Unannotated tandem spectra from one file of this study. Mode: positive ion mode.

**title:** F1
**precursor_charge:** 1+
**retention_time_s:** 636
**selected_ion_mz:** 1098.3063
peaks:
590.418 84
199.272 79
154.491 70
134.315 71
130.445 100
124.295 87
102.497 86
98.565 75
88.004 80
78.124 70
END

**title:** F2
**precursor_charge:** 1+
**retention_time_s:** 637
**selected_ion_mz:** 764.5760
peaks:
579.656 6
550.764 4
543.133 4
494.263 5
215.965 4
169.793 4
155.847 5
102.128 100
84.944 4
END

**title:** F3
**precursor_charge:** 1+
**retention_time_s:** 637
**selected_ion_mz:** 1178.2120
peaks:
919.087 55
878.966 77
790.888 80
789.875 64
674.732 49
330.190 57
239.096 82
239.030 54
149.045 100
140.013 42
END

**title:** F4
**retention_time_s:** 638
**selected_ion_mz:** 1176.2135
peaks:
876.950 67
802.937 60
788.897 100
742.976 67
668.958 58
654.906 16
594.940 20
534.967 63
530.838 17
460.955 23
418.992 15
359.032 13
353.675 15
299.063 23
239.095 73
221.085 17
167.056 35
149.045 30
92.981 15
92.026 17
END

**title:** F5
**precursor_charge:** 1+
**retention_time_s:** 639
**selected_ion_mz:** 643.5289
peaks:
643.528 100
466.083 9
70.970 5
57.032 5
END

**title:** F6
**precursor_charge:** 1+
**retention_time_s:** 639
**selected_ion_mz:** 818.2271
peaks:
774.415 6
544.334 5
415.037 8
359.029 22
355.070 100
299.063 41
285.011 8
281.052 10
239.095 35
225.064 5
225.042 8
221.085 7
149.045 8
73.047 18
END

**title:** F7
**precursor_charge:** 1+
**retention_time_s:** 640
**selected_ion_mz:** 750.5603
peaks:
88.112 100
END

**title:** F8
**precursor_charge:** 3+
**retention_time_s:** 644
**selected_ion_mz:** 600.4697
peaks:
1178.135 3
600.471 5
502.822 3
438.938 3
415.254 28
404.848 100
386.837 27
386.734 3
323.898 3
284.888 9
195.599 2
177.112 6
142.349 2
133.086 14
END

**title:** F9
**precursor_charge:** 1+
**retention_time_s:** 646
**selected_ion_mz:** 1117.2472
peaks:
873.439 30
817.992 33
743.976 24
729.920 52
637.721 24
626.712 22
594.936 33
355.072 22
299.062 23
249.887 23
239.095 100
221.085 31
149.045 29
END

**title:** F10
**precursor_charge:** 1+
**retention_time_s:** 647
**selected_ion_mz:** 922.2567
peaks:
622.371 4
237.079 100
122.906 4
84.864 3
72.888 3
64.012 3
END

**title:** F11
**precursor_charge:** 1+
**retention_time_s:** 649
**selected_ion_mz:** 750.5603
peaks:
88.112 100
END

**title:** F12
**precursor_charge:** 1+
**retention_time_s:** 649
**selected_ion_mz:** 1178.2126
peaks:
954.788 31
878.954 49
796.714 40
790.891 53
744.959 41
645.720 32
624.825 33
509.781 33
239.096 100
236.243 33
167.056 37
149.045 40
END

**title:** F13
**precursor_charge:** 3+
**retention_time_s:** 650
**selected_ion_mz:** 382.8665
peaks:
382.865 2
364.855 5
346.846 4
284.889 100
266.879 43
262.907 18
244.896 5
164.930 63
142.948 7
91.367 3
END

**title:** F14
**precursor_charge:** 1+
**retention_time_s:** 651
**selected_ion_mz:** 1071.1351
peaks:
1054.438 73
790.881 76
280.946 63
267.973 68
239.096 100
236.958 60
149.045 87
END

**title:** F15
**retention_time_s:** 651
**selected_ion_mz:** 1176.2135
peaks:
1083.908 14
965.033 15
876.962 73
802.935 61
788.889 100
742.969 60
714.864 13
693.411 13
668.951 52
654.901 15
608.991 41
594.937 15
534.968 60
475.003 23
460.952 40
418.997 23
400.983 23
299.063 41
239.095 96
221.085 47
167.055 25
149.045 64
END

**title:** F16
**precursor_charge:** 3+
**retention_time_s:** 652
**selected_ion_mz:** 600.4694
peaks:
1770.614 3
1232.746 4
882.314 3
600.470 4
456.598 3
415.253 36
404.848 100
386.838 29
331.230 2
315.361 2
284.889 6
247.931 2
242.582 2
179.252 2
177.112 6
164.930 3
133.086 18
END

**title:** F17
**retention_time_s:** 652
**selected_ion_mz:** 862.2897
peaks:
311.098 3
300.189 2
237.079 100
227.844 3
146.032 2
END

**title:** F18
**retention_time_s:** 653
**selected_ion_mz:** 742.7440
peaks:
685.732 11
546.788 66
528.780 100
510.766 35
426.830 12
378.172 11
252.137 9
220.996 10
205.013 12
END

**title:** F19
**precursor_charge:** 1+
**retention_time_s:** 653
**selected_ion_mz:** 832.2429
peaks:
541.207 4
458.435 4
429.089 5
415.035 14
359.029 17
355.070 100
302.111 3
299.061 50
285.011 7
281.052 13
239.095 36
225.044 7
221.085 14
167.056 5
149.045 4
91.057 4
73.047 14
END

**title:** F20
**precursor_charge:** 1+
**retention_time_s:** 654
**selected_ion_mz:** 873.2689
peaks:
309.059 100
267.002 89
124.898 85
71.971 75
END

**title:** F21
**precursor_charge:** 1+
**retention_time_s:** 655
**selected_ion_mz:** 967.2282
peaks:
676.754 22
669.955 22
608.985 23
595.939 24
534.967 27
390.831 21
270.857 20
239.095 100
225.044 28
167.055 25
149.045 37
73.047 33
END

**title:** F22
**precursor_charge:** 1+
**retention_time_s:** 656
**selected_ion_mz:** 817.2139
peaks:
377.289 95
314.532 100
135.442 79
114.009 91
75.634 84
60.049 80
END

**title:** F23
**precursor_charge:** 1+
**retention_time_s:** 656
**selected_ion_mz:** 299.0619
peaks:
299.062 100
281.051 25
211.130 2
187.001 2
51.901 1
END

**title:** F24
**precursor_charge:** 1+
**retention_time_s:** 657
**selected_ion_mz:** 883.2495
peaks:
864.856 4
500.333 3
432.675 4
228.809 3
69.045 100
END

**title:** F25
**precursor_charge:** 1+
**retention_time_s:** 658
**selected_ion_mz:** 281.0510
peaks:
281.051 100
266.998 3
265.018 5
239.095 46
224.063 1
221.084 22
150.026 2
149.045 1
91.057 1
82.994 1
73.046 4
END

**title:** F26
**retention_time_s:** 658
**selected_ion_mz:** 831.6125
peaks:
503.109 3
429.089 9
418.995 3
415.037 14
400.985 4
373.081 2
359.029 16
355.070 100
344.977 4
341.018 6
299.062 40
295.103 3
285.010 9
281.051 13
239.095 22
225.043 9
221.085 17
167.056 5
149.045 11
91.058 3
73.047 11
END

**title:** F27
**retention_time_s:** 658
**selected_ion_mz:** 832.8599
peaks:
430.090 4
429.089 8
416.037 6
415.037 12
360.029 5
359.029 15
356.071 36
355.070 100
344.976 4
341.018 7
300.062 11
299.062 41
285.010 10
281.051 16
240.096 5
239.095 25
225.043 11
221.085 22
167.056 5
149.045 16
91.057 4
73.047 16
END

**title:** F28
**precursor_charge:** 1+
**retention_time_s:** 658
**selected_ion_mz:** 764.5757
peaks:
338.033 4
185.152 4
147.043 4
102.128 100
88.112 4
END

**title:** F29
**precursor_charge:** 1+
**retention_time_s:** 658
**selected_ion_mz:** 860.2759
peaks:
579.722 92
434.334 100
166.806 97
90.019 75
85.070 66
END

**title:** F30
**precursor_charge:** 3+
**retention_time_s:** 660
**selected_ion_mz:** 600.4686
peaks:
1108.382 3
593.692 3
502.822 5
415.253 35
404.848 100
386.837 23
284.890 6
262.210 2
177.112 10
133.086 16
END

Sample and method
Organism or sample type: Homo sapiens
Acquired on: Thermo Q Exactive Orbitrap
Material: LNCaP AI cells
Method: positive polarity, reversed-phase C18
Extract: butanol-methanol (1:1)
This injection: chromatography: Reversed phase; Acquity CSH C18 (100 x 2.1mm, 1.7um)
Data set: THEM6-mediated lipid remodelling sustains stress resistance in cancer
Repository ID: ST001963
